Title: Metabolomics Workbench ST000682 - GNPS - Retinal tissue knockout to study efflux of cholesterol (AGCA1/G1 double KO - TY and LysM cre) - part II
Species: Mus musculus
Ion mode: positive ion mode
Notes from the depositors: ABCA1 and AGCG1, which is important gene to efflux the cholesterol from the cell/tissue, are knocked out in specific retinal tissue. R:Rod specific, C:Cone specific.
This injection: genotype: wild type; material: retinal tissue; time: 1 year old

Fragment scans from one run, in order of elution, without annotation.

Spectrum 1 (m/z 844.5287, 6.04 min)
mz,intensity
184.0742,26
785.4549,3
832.5881,100
844.5305,17

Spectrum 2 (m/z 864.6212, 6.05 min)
mz,intensity
184.0742,5
385.2754,5
723.5342,100
806.5701,47
832.5885,4
844.5330,2

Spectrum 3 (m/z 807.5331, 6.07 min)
mz,intensity
86.0976,4
125.0002,8
184.0730,100
184.8562,3
184.9620,4
185.0752,35
496.3402,3
497.3436,4
551.3301,3
623.5043,3
624.5019,3
764.5385,3
805.0005,22

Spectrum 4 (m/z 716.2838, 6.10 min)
mz,intensity
124.9992,3
133.0817,3
184.0728,100
601.5167,75

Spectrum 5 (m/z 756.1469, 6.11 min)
mz,intensity
124.9998,4
184.0732,100
496.3387,3
732.5543,99

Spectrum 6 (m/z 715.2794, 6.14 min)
mz,intensity
184.0734,3
252.2697,3
264.2686,57
282.2820,6
490.4959,3
502.4985,13
520.5104,47
538.5077,3
538.5295,4
600.5082,3
682.5610,100
683.5128,3
700.5048,3
700.5715,44

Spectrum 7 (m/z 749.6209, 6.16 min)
mz,intensity
184.0735,30
556.5057,5
680.4993,6
722.5565,100
739.5720,25
749.6112,63

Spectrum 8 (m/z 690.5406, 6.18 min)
mz,intensity
184.0727,41
549.4860,26
690.5378,100

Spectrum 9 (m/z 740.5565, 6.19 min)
mz,intensity
184.0727,21
185.0761,4
385.2726,2
599.5020,7
690.5408,5
734.5599,100
740.5536,27

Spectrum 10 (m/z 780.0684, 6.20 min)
mz,intensity
184.0730,5
385.2720,38
388.2606,15
597.4887,5
599.5008,5
624.5075,5
625.5120,6
631.5073,11
651.5308,40
721.4839,4
734.5583,33
740.5515,25
763.5266,5
772.5247,100

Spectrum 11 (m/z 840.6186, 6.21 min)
mz,intensity
184.0734,4
655.5581,2
699.5343,100
782.5708,10
832.5875,10

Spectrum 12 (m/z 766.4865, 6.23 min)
mz,intensity
313.2739,3
581.5417,3
623.5037,47
624.5073,39
625.5087,100
764.0850,2

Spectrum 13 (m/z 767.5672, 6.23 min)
mz,intensity
623.5064,8
624.5074,36
625.5108,91
626.5124,100

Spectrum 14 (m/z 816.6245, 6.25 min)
mz,intensity
184.0732,61
629.5490,3
630.5530,3
631.5544,19
675.5328,21
758.5676,100
808.5849,87

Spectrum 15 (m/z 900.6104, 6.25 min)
mz,intensity
184.0727,16
629.5469,3
630.5500,4
631.5557,20
675.5319,21
758.5701,100
808.5839,22
816.5707,51
900.6064,33

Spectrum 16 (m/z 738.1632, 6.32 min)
mz,intensity
184.0734,39
575.5039,100
716.5529,76

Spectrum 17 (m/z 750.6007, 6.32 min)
mz,intensity
184.0727,26
359.2564,6
360.2614,11
361.2651,9
390.2732,5
391.2787,7
392.2840,4
575.5021,100
597.4877,2
609.5176,20
623.5012,4
679.4631,3
716.5529,87
738.5192,22

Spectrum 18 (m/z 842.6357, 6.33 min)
mz,intensity
184.0733,11
579.5344,18
653.5342,4
655.5628,2
656.5685,3
657.5711,19
701.5413,4
784.5823,100
794.5700,8

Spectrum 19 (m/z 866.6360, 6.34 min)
mz,intensity
184.0737,6
725.5482,100
808.5837,15
858.6010,35

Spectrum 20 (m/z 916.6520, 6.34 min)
mz,intensity
184.0739,3
725.5497,100
808.5826,8
858.5989,16
866.5703,43
916.6463,8

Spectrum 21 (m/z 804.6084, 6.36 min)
mz,intensity
125.0007,3
184.0738,78
496.3424,3
649.5157,4
746.5682,27
784.5867,100
804.6010,41

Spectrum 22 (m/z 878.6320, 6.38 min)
mz,intensity
184.0735,27
626.5249,3
651.5382,2
665.5499,7
792.5867,30
820.5848,100
850.5948,33

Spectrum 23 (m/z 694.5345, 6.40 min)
mz,intensity
133.0843,5
177.1133,3
255.2314,5
283.2636,45
311.2972,9
327.1977,6
413.2698,21
413.4160,3
579.5329,52
640.5898,100
677.5248,2
694.5443,5

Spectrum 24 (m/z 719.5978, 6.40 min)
mz,intensity
184.0737,100
185.0774,14
186.0764,4
255.2325,7
283.2612,22
311.2957,3
327.2042,5
413.2674,12
413.3725,3
579.5338,65
623.3444,3
640.5886,72
694.5317,16
694.6205,34

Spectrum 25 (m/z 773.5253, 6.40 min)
mz,intensity
184.0733,100
185.0778,6
579.5324,6
640.5912,9
694.5418,2
694.6285,4
713.4510,6
719.5820,53
773.5139,7

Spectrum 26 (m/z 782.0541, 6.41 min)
mz,intensity
184.0733,40
185.0767,4
579.5381,3
640.5876,2
719.5838,19
772.5831,100
773.5894,97

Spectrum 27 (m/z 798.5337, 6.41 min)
mz,intensity
184.0728,35
185.0776,5
582.5389,3
613.5497,8
640.5867,3
719.5851,12
772.5807,100
773.5850,96
781.5618,2
782.5626,57
798.5233,2

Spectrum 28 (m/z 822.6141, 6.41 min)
mz,intensity
184.0727,62
185.0766,13
581.5323,4
582.5537,8
613.5497,14
637.5406,8
637.5744,5
719.5795,17
734.5474,4
735.5641,23
772.5793,97
773.5902,94
782.5676,62
798.5883,100

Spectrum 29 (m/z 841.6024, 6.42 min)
mz,intensity
655.5662,100
656.5690,62
699.5375,3
835.6050,27

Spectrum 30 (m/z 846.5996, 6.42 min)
mz,intensity
184.0736,10
655.5647,62
656.5679,100
700.5354,3
835.6036,17
840.5672,28
841.5747,66
846.5988,45

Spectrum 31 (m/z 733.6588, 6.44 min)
mz,intensity
124.9999,2
184.0732,100
185.0762,33
186.0778,14
715.5966,5
731.2725,4

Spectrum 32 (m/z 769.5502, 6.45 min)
mz,intensity
184.0736,19
339.2897,14
580.5367,4
625.5190,100
628.5278,5
766.5605,77

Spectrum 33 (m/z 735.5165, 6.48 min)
mz,intensity
86.0973,4
125.0001,9
184.0729,100
184.8560,8
184.9648,4
185.0747,42
478.3289,2
479.3314,4
496.3397,4
497.3435,6
552.5076,3
732.6115,4
733.2322,19

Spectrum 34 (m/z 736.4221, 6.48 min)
mz,intensity
86.0979,2
125.0003,5
184.0732,100
185.0757,45
186.0776,21
497.3437,2
734.2314,8

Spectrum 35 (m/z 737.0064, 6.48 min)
mz,intensity
125.0000,4
184.0737,100
185.0766,30
186.0780,14
734.2303,2

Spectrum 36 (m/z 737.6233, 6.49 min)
mz,intensity
124.9998,2
184.0733,100
185.0762,44
186.0780,34
187.0800,5
735.2245,6

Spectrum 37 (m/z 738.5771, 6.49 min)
mz,intensity
124.9995,1
184.0736,32
185.0767,15
186.0782,14
187.0805,3
738.5817,100

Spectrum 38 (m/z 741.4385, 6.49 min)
mz,intensity
184.0733,9
185.0760,6
186.0784,7
187.0804,2
600.5052,2
737.5750,35
738.5818,100
739.5781,41

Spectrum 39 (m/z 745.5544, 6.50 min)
mz,intensity
184.0732,28
601.5198,90
604.5259,2
697.4659,2
734.5680,28
737.5724,2
738.5814,7
739.5898,2
742.5652,100

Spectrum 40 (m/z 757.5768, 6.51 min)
mz,intensity
146.9816,28
184.0734,89
551.5035,29
552.5029,28
573.4824,64
574.4872,59
601.5212,15
697.4786,91
698.4827,100
734.5714,16
735.5794,6
742.5626,23
745.5865,7
755.1412,5

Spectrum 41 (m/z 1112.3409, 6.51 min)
mz,intensity
184.0735,7
552.5110,4
574.4887,9
697.4740,3
698.4785,15
734.5699,9
735.5695,2
756.5487,20
757.5594,100

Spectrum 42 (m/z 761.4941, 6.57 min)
mz,intensity
86.0982,4
125.0003,11
184.0731,100
184.8571,9
184.9656,6
185.0752,44
496.3399,4
497.3436,5
505.3484,2
523.3582,2
578.5239,4
724.5308,2
759.1630,25

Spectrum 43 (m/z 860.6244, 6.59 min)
mz,intensity
184.0736,21
760.5823,4
810.6021,100

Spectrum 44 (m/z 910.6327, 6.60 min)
mz,intensity
184.0728,23
725.5454,4
760.5865,9
810.5970,67
860.6097,44
910.6306,100

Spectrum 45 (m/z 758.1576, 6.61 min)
mz,intensity
184.0732,10
387.2885,2
609.5229,100
750.5418,60

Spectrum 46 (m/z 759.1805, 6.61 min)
mz,intensity
184.0730,32
185.0755,4
609.5231,100
750.5377,67
757.5930,2
757.6250,3

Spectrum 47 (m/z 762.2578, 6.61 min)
mz,intensity
124.9994,3
184.0728,100
185.0757,37
186.0774,16
609.5250,13
750.5446,10
758.6235,8
759.6249,6
760.1572,7

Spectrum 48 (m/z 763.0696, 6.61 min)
mz,intensity
124.9989,4
184.0731,100
185.0760,29
186.0779,13

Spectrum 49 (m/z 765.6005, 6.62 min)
mz,intensity
184.0730,19
185.0757,8
186.0767,7
580.5340,4
624.5031,6
763.5928,100
765.5942,17

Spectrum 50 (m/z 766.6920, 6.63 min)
mz,intensity
184.0719,9
185.0755,3
186.0763,3
341.3011,2
580.5367,11
624.5055,22
625.5159,46
763.5908,100

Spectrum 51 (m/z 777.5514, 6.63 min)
mz,intensity
580.5371,2
624.5037,4
625.5165,18
635.5399,5
636.5421,77
763.5922,17
765.5341,4
765.5965,7
766.5419,20
777.5604,100

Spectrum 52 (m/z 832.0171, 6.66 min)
mz,intensity
184.0736,30
786.5971,100
828.6071,14

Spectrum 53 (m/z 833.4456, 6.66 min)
mz,intensity
184.0730,27
786.5999,100
828.5969,10

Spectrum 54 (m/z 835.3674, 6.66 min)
mz,intensity
86.0981,4
125.0002,9
184.0731,100
184.8568,6
184.9616,4
185.0750,31
524.3701,4
525.3745,4
551.3334,2
652.5359,3
786.6045,4
832.9409,24

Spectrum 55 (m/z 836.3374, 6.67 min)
mz,intensity
125.0005,5
184.0735,100
185.0762,35
186.0779,15
651.5350,7
833.9413,10

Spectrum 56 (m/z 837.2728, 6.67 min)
mz,intensity
125.0003,3
184.0739,100
185.0766,34
186.0781,19
652.5355,8
834.9361,5

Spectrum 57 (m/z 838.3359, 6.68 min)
mz,intensity
184.0740,100
185.0770,38
186.0783,31
187.0807,6
652.5396,5
653.5463,22
835.9546,4
836.6099,20

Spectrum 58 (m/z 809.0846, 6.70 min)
mz,intensity
184.0739,5
387.2859,4
626.5193,2
635.5403,100
733.6198,7
750.5156,4
776.5582,91
782.5693,3

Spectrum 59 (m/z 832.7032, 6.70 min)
mz,intensity
184.0732,20
626.5203,7
635.5370,57
649.5151,52
749.5070,6
750.5168,10
760.5907,6
761.5897,5
773.5081,50
776.5594,62
782.5632,5
808.5836,28
809.5824,100
810.5984,5

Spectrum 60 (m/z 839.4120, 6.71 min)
mz,intensity
184.0735,7
185.0761,2
186.0780,3
635.5386,3
649.5118,18
654.5519,7
773.5059,16
776.5576,4
808.5811,3
809.5883,8
832.5826,100

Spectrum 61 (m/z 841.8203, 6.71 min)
mz,intensity
184.0730,6
185.0770,2
186.0775,2
649.5151,9
654.5513,14
655.5587,5
656.5652,58
773.5057,8
776.5636,3
809.5877,4
832.5782,74
839.6120,100

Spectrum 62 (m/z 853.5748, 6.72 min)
mz,intensity
506.3608,4
649.5193,4
654.5469,10
655.5692,8
656.5705,100
773.5032,5
773.5397,2
832.5829,45
839.6151,68
841.5739,88

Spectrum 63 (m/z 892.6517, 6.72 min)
mz,intensity
184.0735,13
656.5673,8
832.5872,4
834.5989,100
839.6135,5
841.5782,6
892.6494,22

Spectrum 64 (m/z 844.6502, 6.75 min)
mz,intensity
184.0739,28
677.5540,9
703.5665,8
760.5848,32
786.5999,100
810.5992,37
818.6060,46
844.6520,30

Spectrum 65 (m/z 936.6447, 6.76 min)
mz,intensity
184.0743,14
860.6161,20
933.6543,1
936.6454,100

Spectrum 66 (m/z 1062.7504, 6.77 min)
mz,intensity
184.0740,11
860.6142,2
936.6475,100
1062.7509,30

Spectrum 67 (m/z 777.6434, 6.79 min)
mz,intensity
184.0738,56
383.2580,5
385.2772,3
388.2913,3
627.5345,9
636.5414,4
651.5405,2
719.5757,7
750.5567,6
762.5867,31
768.5614,15
774.5171,4
774.5983,100
777.6451,95

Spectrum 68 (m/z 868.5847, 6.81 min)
mz,intensity
184.0735,20
651.5344,12
679.5565,16
727.5694,5
810.5998,100
812.6096,90
820.5888,30
868.5740,3

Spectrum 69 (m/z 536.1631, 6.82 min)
mz,intensity
147.0660,3
149.0454,9
167.0557,8
223.0651,3
239.0944,6
281.0523,17
283.0316,2
299.0626,83
344.9782,12
359.0272,10
415.0368,22
503.1065,33
519.1391,26
536.1657,100

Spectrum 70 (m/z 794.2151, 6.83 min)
mz,intensity
651.5338,24
652.5370,64
653.5391,100
720.5906,7
792.0251,2

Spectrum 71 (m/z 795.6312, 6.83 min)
mz,intensity
651.5368,5
652.5389,35
653.5432,58
654.5436,100

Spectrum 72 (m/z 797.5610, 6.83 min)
mz,intensity
608.5685,3
652.5396,19
653.5410,18
654.5457,100
656.5481,6
795.5658,33

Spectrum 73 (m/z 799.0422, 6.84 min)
mz,intensity
608.5668,9
628.5359,6
652.5397,17
653.5378,15
654.5472,100
655.5494,4
656.5529,16
795.5645,32

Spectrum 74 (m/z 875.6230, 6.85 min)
mz,intensity
184.0738,7
651.5342,82
673.5178,32
771.4909,20
774.5438,10
814.5389,100
814.6153,51
875.6278,22

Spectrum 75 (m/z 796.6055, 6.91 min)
mz,intensity
184.0733,6
262.2544,4
363.2899,38
364.2610,15
486.2953,2
546.5209,16
585.5212,13
607.5638,14
627.5291,3
653.5427,10
654.5502,14
655.5546,100
726.5439,77
737.5071,2

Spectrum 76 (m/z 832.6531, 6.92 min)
mz,intensity
184.0738,22
633.5768,2
649.5158,2
677.5490,85
745.5942,3
760.5857,12
773.5078,2
774.5988,47
818.5891,100

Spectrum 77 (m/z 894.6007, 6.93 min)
mz,intensity
184.0745,13
627.5331,2
753.5787,15
768.5569,2
774.5962,2
832.5875,3
836.6074,17
855.6541,2
862.6326,100
894.6089,23

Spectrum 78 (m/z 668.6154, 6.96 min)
mz,intensity
262.2523,10
280.2664,2
283.2608,17
311.2615,11
311.2936,16
341.3080,5
385.2694,3
391.2856,5
546.5207,31
627.5306,63
656.5283,15
668.6173,100

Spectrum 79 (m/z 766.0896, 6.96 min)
mz,intensity
184.0731,57
605.5384,4
746.6061,100

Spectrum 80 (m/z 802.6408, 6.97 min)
mz,intensity
184.0735,20
341.3066,2
390.2770,7
413.3051,15
605.5493,5
627.5350,37
649.5142,14
661.5562,4
734.5685,9
744.5909,100
747.4924,6
768.5610,8
790.5378,54
790.6313,12

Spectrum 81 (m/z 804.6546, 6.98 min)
mz,intensity
184.0731,24
390.2779,3
413.3038,7
627.5354,4
661.5535,3
663.5707,2
744.5888,54
746.6040,100
790.5377,8
802.6044,42
804.6529,26

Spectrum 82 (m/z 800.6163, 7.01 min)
mz,intensity
184.0734,19
279.2673,1
285.2422,3
313.2737,22
364.2602,9
392.2934,2
436.2836,1
535.5086,7
638.6033,14
658.5103,1
676.5260,49
740.4970,1
741.4812,6
800.6079,100

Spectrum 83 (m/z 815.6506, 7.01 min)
mz,intensity
184.0729,27
185.0763,6
186.0778,4
313.2746,2
535.5063,2
630.5495,4
638.6063,4
676.5242,16
741.4803,9
800.5292,6
800.6106,100

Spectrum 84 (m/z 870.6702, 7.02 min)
mz,intensity
184.0733,15
185.0775,3
630.5510,3
676.5252,4
729.5783,3
741.4842,2
800.6049,36
812.6132,58
815.6249,100

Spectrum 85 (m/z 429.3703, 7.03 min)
mz,intensity
57.0712,1
131.0769,6
149.0967,24
163.1104,15
165.0880,43
177.0913,13
179.1078,2
205.1207,9
215.1399,12
219.1413,6
300.7299,7
429.3684,100

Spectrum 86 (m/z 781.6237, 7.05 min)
mz,intensity
294.3164,13
307.3002,11
354.2781,2
385.2743,100
392.2933,39
466.3285,3
635.5374,17
722.5457,4
758.5452,3
776.5581,13

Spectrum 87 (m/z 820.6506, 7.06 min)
mz,intensity
184.0732,15
623.5030,3
762.5986,100
764.5214,2
781.6060,5

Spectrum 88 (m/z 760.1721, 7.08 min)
mz,intensity
184.0735,100
185.0761,9
361.2728,3
363.2903,2
364.2615,15
389.3059,44
512.3146,3
574.5173,22
611.5339,16
682.5406,3
734.5382,2
752.5598,99

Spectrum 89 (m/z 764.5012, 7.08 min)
mz,intensity
125.0000,4
184.0731,100
185.0760,43
186.0775,22
623.5020,3
752.5621,5
759.6359,3
760.6257,23
762.1697,11

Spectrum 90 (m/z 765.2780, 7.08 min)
mz,intensity
124.9998,2
184.0734,100
185.0764,35
186.0776,20

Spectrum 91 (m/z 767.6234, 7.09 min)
mz,intensity
184.0734,19
185.0758,7
186.0766,6
764.6042,18
765.6101,100
767.6123,13
